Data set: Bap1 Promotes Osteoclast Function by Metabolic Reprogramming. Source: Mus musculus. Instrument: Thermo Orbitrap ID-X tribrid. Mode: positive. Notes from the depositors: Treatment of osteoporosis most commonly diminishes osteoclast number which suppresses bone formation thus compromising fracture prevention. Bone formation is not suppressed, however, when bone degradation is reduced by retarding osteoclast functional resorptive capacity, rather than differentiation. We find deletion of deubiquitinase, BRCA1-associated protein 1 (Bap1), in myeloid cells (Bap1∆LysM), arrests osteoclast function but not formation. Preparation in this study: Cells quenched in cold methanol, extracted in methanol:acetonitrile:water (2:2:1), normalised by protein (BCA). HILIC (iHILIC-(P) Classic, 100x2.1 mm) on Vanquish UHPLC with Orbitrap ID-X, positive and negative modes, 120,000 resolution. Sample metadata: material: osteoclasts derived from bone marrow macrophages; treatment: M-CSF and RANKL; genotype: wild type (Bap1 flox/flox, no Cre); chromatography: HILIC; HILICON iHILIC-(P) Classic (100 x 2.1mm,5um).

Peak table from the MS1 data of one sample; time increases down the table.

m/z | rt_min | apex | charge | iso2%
121.101 | 8.27 | 8.5e3 | - | -
138.091 | 8.31 | 1.5e5 | - | -
132.077 | 8.31 | 1.1e5 | - | -
621.319 | 8.31 | 6.4e4 | - | -
710.507 | 8.31 | 6.2e4 | - | -
827.922 | 8.31 | 5.3e4 | 3 | -
104.106 | 8.31 | 4.9e4 | - | -
621.193 | 8.31 | 4.3e4 | 2 | -
274.041 | 8.31 | 3.7e4 | - | -
432.264 | 8.31 | 2.6e4 | 2 | -
155.118 | 8.31 | 2.2e4 | - | -
993.705 | 8.31 | 1.9e4 | - | -
993.505 | 8.31 | 1.9e4 | - | -
993.302 | 8.31 | 1.7e4 | - | -
215.016 | 8.31 | 1.4e4 | - | -
486.298 | 8.31 | 1.3e4 | - | -
289.980 | 8.31 | 1.3e4 | - | -
994.107 | 8.31 | 1.3e4 | - | -
258.028 | 8.31 | 1.1e4 | - | -
236.998 | 8.31 | 1.0e4 | - | -
584.133 | 8.31 | 8.9e3 | - | -
97.991 | 8.31 | 7.3e3 | - | -
338.342 | 8.31 | 6.9e3 | - | -
183.102 | 8.31 | 6.1e3 | - | -
441.271 | 8.31 | 5.9e3 | - | -
256.030 | 8.34 | 7.0e4 | - | -
123.040 | 8.34 | 3.2e4 | - | -
390.968 | 8.34 | 1.9e4 | - | -
297.057 | 8.34 | 1.0e4 | - | -
250.051 | 8.34 | 5.4e3 | - | -
375.224 | 8.37 | 3.6e4 | - | -
188.116 | 8.37 | 2.3e4 | - | -
141.114 | 8.37 | 1.4e4 | - | -
606.085 | 8.37 | 1.4e4 | - | -
365.049 | 8.37 | 1.3e4 | - | -
433.733 | 8.37 | 8.4e3 | - | -
179.107 | 8.37 | 6.3e3 | - | -
590.825 | 8.37 | 6.1e3 | - | -
142.086 | 8.37 | 5.6e3 | - | -
139.018 | 8.37 | 4.0e3 | - | -
712.363 | 8.40 | 1.8e5 | - | -
712.506 | 8.40 | 1.2e5 | - | -
830.755 | 8.40 | 1.1e5 | 3 | -
712.793 | 8.40 | 5.7e4 | - | -
830.588 | 8.40 | 5.2e4 | 3 | -
623.443 | 8.40 | 4.5e4 | - | -
444.032 | 8.40 | 3.4e4 | - | -
575.132 | 8.40 | 3.1e4 | - | -
997.106 | 8.40 | 1.6e4 | - | -
113.107 | 8.40 | 7.5e3 | - | -
392.915 | 8.40 | 5.4e3 | - | -
69.045 | 8.40 | 4.6e3 | - | -
712.077 | 8.43 | 1.4e5 | - | -
712.649 | 8.43 | 8.8e4 | - | -
392.551 | 8.43 | 8.3e4 | 3 | -
623.319 | 8.43 | 6.1e4 | - | -
438.246 | 8.43 | 4.4e4 | 3 | -
711.933 | 8.43 | 4.3e4 | - | -
830.421 | 8.43 | 4.1e4 | - | -
623.193 | 8.43 | 3.9e4 | 2 | -
996.703 | 8.43 | 3.6e4 | - | -
623.569 | 8.43 | 3.4e4 | - | -
623.068 | 8.43 | 2.1e4 | - | -
996.502 | 8.43 | 2.0e4 | - | -
996.904 | 8.43 | 1.8e4 | - | -
186.112 | 8.43 | 5.6e3 | - | -
367.693 | 8.46 | 1.5e4 | - | -
98.984 | 8.46 | 1.4e4 | - | -
226.155 | 8.46 | 1.4e4 | - | -
306.076 | 8.46 | 1.2e4 | - | -
299.004 | 8.46 | 9.0e3 | - | -
173.479 | 8.49 | 4.3e4 | - | -
374.905 | 8.49 | 1.7e4 | - | -
136.076 | 8.49 | 1.0e4 | - | -
139.050 | 8.49 | 9.2e3 | - | -
101.060 | 8.49 | 7.0e3 | - | -
95.086 | 8.49 | 6.5e3 | - | -
728.809 | 8.49 | 6.3e3 | - | -
254.949 | 8.53 | 1.1e4 | - | -
89.071 | 8.53 | 8.5e3 | - | -
550.869 | 8.53 | 7.4e3 | - | -
104.111 | 8.56 | 2.8e4 | - | -
104.099 | 8.56 | 2.0e4 | - | -
148.114 | 8.56 | 1.3e4 | - | -
104.094 | 8.56 | 1.2e4 | - | -
394.743 | 8.56 | 1.1e4 | - | -
447.912 | 8.56 | 7.4e3 | - | -
104.119 | 8.56 | 7.1e3 | - | -
150.091 | 8.56 | 7.0e3 | - | -
104.138 | 8.56 | 6.9e3 | - | -
104.083 | 8.56 | 6.8e3 | - | -
104.110 | 8.59 | 6.6e4 | - | -
105.104 | 8.59 | 6.5e4 | - | -
104.111 | 8.59 | 5.3e4 | - | -
104.114 | 8.59 | 3.1e4 | - | -
104.112 | 8.59 | 2.4e4 | - | -
656.165 | 8.59 | 2.0e4 | - | -
104.074 | 8.59 | 1.0e4 | - | -
433.574 | 8.59 | 7.6e3 | 3 | -
393.907 | 8.59 | 6.3e3 | - | -
104.425 | 8.59 | 6.0e3 | - | -
442.870 | 8.59 | 5.8e3 | - | -
382.903 | 8.59 | 5.6e3 | - | -
98.071 | 8.62 | 1.8e5 | - | -
258.110 | 8.62 | 5.8e4 | - | -
173.478 | 8.62 | 3.9e4 | - | -
171.149 | 8.62 | 1.4e4 | - | -
104.096 | 8.62 | 8.5e3 | - | -
409.234 | 8.62 | 5.9e3 | - | -
268.104 | 8.65 | 3.6e4 | - | -
157.097 | 8.65 | 1.6e4 | - | -
205.155 | 8.65 | 1.5e4 | - | -
100.039 | 8.65 | 1.1e4 | - | -
144.102 | 8.65 | 1.1e4 | - | -
709.792 | 8.65 | 9.6e3 | - | -
293.195 | 8.65 | 9.6e3 | - | -
112.076 | 8.65 | 9.1e3 | - | -
395.244 | 8.65 | 6.5e3 | - | -
275.277 | 8.65 | 4.1e3 | - | -
129.077 | 8.68 | 8.9e3 | - | -
261.194 | 8.68 | 6.6e3 | - | -
74.096 | 8.71 | 3.4e4 | - | -
401.883 | 8.71 | 1.7e4 | 3 | -
394.891 | 8.71 | 1.7e4 | - | -
603.326 | 8.71 | 8.8e3 | - | -
97.065 | 8.71 | 8.5e3 | - | -
168.077 | 8.71 | 6.5e3 | - | -
187.108 | 8.71 | 5.9e3 | - | -
115.087 | 8.75 | 1.2e5 | - | -
131.118 | 8.75 | 4.9e4 | 1 | -
550.881 | 8.75 | 3.9e4 | - | -
99.055 | 8.75 | 3.6e4 | - | -
158.961 | 8.75 | 3.2e4 | - | -
373.544 | 8.75 | 2.4e4 | 3 | -
552.845 | 8.75 | 1.9e4 | - | -
704.863 | 8.75 | 1.3e4 | - | -
258.663 | 8.75 | 1.2e4 | - | -
133.063 | 8.75 | 1.1e4 | - | -
139.050 | 8.75 | 9.8e3 | - | -
680.480 | 8.75 | 8.0e3 | - | -
572.851 | 8.75 | 7.2e3 | - | -
199.180 | 8.75 | 6.8e3 | - | -
750.790 | 8.75 | 6.8e3 | - | -
354.940 | 8.75 | 6.2e3 | - | -
460.880 | 8.75 | 5.3e3 | - | -
300.202 | 8.75 | 4.7e3 | - | -
269.175 | 8.75 | 3.9e3 | - | -
374.917 | 8.78 | 6.4e4 | - | -
528.899 | 8.78 | 3.9e4 | - | -
257.978 | 8.78 | 3.3e4 | - | -
476.278 | 8.78 | 2.7e4 | 2 | -
239.967 | 8.78 | 2.5e4 | 1 | -
280.994 | 8.78 | 2.3e4 | - | -
222.655 | 8.78 | 9.2e3 | - | -
100.024 | 8.78 | 7.8e3 | - | -
392.915 | 8.78 | 7.0e3 | - | -
181.122 | 8.78 | 6.7e3 | - | -
111.080 | 8.78 | 6.6e3 | - | -
516.787 | 8.78 | 5.7e3 | - | -
150.077 | 8.78 | 5.4e3 | - | -
165.102 | 8.78 | 5.1e3 | - | -
195.138 | 8.78 | 4.4e3 | - | -
125.038 | 8.78 | 4.3e3 | - | -
89.115 | 8.78 | 3.6e3 | - | -
122.071 | 8.81 | 6.5e4 | 1 | -
279.198 | 8.81 | 5.6e4 | 2 | -
104.071 | 8.81 | 3.8e4 | - | -
144.048 | 8.81 | 3.7e4 | - | -
726.845 | 8.81 | 1.2e4 | - | -
520.772 | 8.81 | 1.2e4 | - | -
294.682 | 8.81 | 1.1e4 | - | -
202.968 | 8.81 | 9.7e3 | - | -
411.918 | 8.81 | 8.3e3 | - | -
133.076 | 8.81 | 7.4e3 | - | -
748.828 | 8.81 | 6.3e3 | - | -
362.235 | 8.81 | 6.1e3 | - | -
224.950 | 8.81 | 6.1e3 | - | -
109.101 | 8.81 | 5.6e3 | - | -
143.118 | 8.81 | 5.2e3 | - | -
146.980 | 8.84 | 1.6e5 | - | -
206.152 | 8.84 | 9.9e4 | 2 | -
91.029 | 8.84 | 6.1e4 | - | -
130.109 | 8.84 | 5.3e4 | - | -
118.065 | 8.84 | 1.8e4 | - | -
126.066 | 8.84 | 1.4e4 | - | -
133.063 | 8.84 | 9.6e3 | - | -
229.663 | 8.84 | 7.6e3 | - | -
163.098 | 8.84 | 7.2e3 | - | -
259.975 | 8.84 | 6.4e3 | - | -
258.174 | 8.84 | 5.6e3 | - | -
138.091 | 8.87 | 1.7e5 | - | -
123.055 | 8.87 | 1.6e5 | - | -
428.902 | 8.87 | 1.5e4 | 3 | -
472.269 | 8.87 | 1.2e4 | - | -
487.360 | 8.87 | 8.9e3 | - | -
324.701 | 8.87 | 7.4e3 | - | -
167.082 | 8.87 | 7.4e3 | - | -
177.975 | 8.87 | 7.1e3 | - | -
365.207 | 8.87 | 6.6e3 | - | -
155.081 | 8.87 | 5.7e3 | - | -
